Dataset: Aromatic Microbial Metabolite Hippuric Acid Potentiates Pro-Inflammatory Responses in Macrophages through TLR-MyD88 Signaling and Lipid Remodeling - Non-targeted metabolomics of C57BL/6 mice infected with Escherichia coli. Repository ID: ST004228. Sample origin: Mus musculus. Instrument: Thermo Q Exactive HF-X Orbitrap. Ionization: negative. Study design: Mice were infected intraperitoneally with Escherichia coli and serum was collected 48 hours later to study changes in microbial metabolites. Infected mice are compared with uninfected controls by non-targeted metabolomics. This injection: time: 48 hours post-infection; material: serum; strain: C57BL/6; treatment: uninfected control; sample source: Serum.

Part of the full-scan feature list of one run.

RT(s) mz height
169 443.156 6.3e6
170 160.070 4.4e6
171 75.009 1.8e8
172 151.051 7.4e6
172 110.976 4.6e6
174 87.009 2.7e8
174 75.009 1.6e8
176 87.009 2.3e8
176 75.009 1.9e8
176 94.981 1.4e7
176 93.035 6.7e6
179 75.009 1.4e8
181 93.035 6.3e6
181 172.991 6.3e6
182 75.009 1.2e8
182 204.067 1.6e7
185 283.083 6.9e6
185 179.035 5.7e6
186 94.981 1.4e7
187 75.009 1.0e8
188 75.009 1.0e8
189 179.035 7.3e6
190 103.040 1.4e7
191 75.009 1.1e8
193 94.981 1.3e7
194 111.020 1.0e7
195 103.040 3.3e7
195 89.024 7.3e6
196 103.040 4.1e7
197 87.009 2.2e7
198 218.104 1.9e7
198 94.981 1.4e7
198 166.054 8.7e6
198 93.035 6.2e6
199 111.020 2.0e7
199 166.018 1.3e7
200 89.024 1.8e8
204 103.040 6.2e7
204 186.046 4.3e6
205 89.024 6.8e8
206 89.024 8.6e8
206 93.034 5.8e6
208 89.024 1.2e9
208 166.054 8.4e6
209 89.024 1.3e9
211 89.024 1.4e9
214 89.022 1.4e7
215 187.042 6.3e7
215 103.040 3.6e7
215 89.018 7.6e6
216 89.029 4.9e6
217 89.023 2.1e7
218 89.018 5.7e6
218 126.905 5.1e6
222 89.024 2.8e9
223 90.028 1.1e8
223 187.042 1.0e8
223 186.046 2.4e7
224 89.024 2.9e9
225 221.012 1.1e7
227 89.024 2.2e9
227 94.981 1.1e7
227 75.009 1.0e7
230 103.040 2.6e7
231 89.024 1.2e9
231 181.051 1.6e7
232 166.054 9.8e6
233 103.040 3.1e7
234 89.024 6.5e8
234 87.009 1.1e7
236 89.024 6.0e8
236 103.040 2.8e7
237 187.042 1.7e7
237 94.981 1.5e7
245 89.024 4.4e8
246 166.054 9.3e6
251 89.024 3.8e8
251 103.040 1.2e7
252 93.034 6.0e6
253 187.042 1.6e7
253 75.009 6.0e6
253 91.040 4.6e6
255 89.024 3.3e8
257 112.052 6.9e6
258 89.024 3.3e8
260 91.040 1.5e7
260 103.040 8.9e6
260 93.035 6.4e6
261 89.024 3.2e8
261 166.054 1.0e7
262 135.066 1.0e7
263 89.024 3.2e8
263 94.981 1.6e7
264 91.040 1.7e7
267 89.024 3.0e8
269 89.024 3.0e8
272 91.040 9.3e6
273 94.981 1.6e7
274 135.066 3.0e7
277 89.024 2.6e8
277 128.035 1.3e7
277 103.040 8.8e6
277 243.062 5.4e6
279 89.024 2.6e8
279 94.981 1.6e7
279 93.035 6.2e6
281 89.024 2.4e8
281 124.991 7.4e6
282 166.054 9.4e6
286 94.981 1.7e7
286 111.020 1.6e7
286 243.062 1.2e7
288 89.024 2.1e8
290 124.991 2.8e7
290 103.015 2.3e7
292 103.015 2.1e7
294 128.035 2.7e7
294 111.020 1.3e7
294 166.054 9.6e6
295 89.024 2.0e8
297 124.991 2.6e7
297 103.015 2.5e7
297 128.035 2.3e7
298 94.981 1.7e7
298 135.031 1.2e7
299 124.991 2.8e7
299 166.054 9.6e6
300 103.015 2.5e7
300 93.035 6.0e6
305 89.024 9.1e7
305 135.031 1.7e7
307 124.991 1.9e7
310 89.024 7.2e7
310 103.015 7.6e6
313 166.054 1.0e7
315 164.072 3.2e7
315 75.009 6.8e6
315 93.035 6.1e6
317 89.024 5.2e7
317 128.035 2.1e7
317 174.099 5.5e6
319 94.981 1.6e7
322 166.054 1.1e7
322 165.075 4.6e6
323 89.024 5.2e7
323 164.072 4.5e7
324 124.991 6.3e6
324 75.009 5.5e6
327 174.099 7.3e6
327 93.035 5.6e6
330 93.035 5.2e6
335 166.054 1.2e7
337 75.009 5.1e6
339 166.054 1.1e7
340 94.981 1.6e7
341 75.009 5.3e6
341 93.035 5.1e6
345 78.919 7.0e6
347 166.054 1.2e7
349 89.024 2.7e7
349 80.917 1.1e7
350 130.087 6.5e6
351 78.919 1.4e7
351 142.917 6.7e6
351 140.919 6.4e6
352 80.917 1.6e7
353 80.917 1.8e7
353 78.919 1.5e7
353 94.981 1.4e7
354 78.919 1.8e7
357 130.087 3.1e7
357 89.024 2.3e7
357 140.919 8.8e6
357 142.917 8.7e6
359 94.981 1.6e7
359 166.054 1.1e7
360 178.072 5.5e6
361 80.917 2.4e7
361 140.919 7.9e6
362 78.919 2.1e7
367 130.087 6.3e7
367 80.917 2.4e7
367 78.919 1.9e7
367 94.981 1.6e7
367 166.054 1.2e7
367 137.104 5.8e6
368 89.024 2.8e7
368 78.919 1.9e7
370 89.024 2.8e7
370 78.919 1.7e7
371 94.981 1.6e7
371 151.026 1.1e7
373 94.981 1.6e7
376 166.054 1.1e7
377 151.026 3.8e7
377 80.917 1.4e7
380 80.917 1.0e7
381 230.952 5.0e6
381 93.035 4.6e6
383 94.981 1.9e7
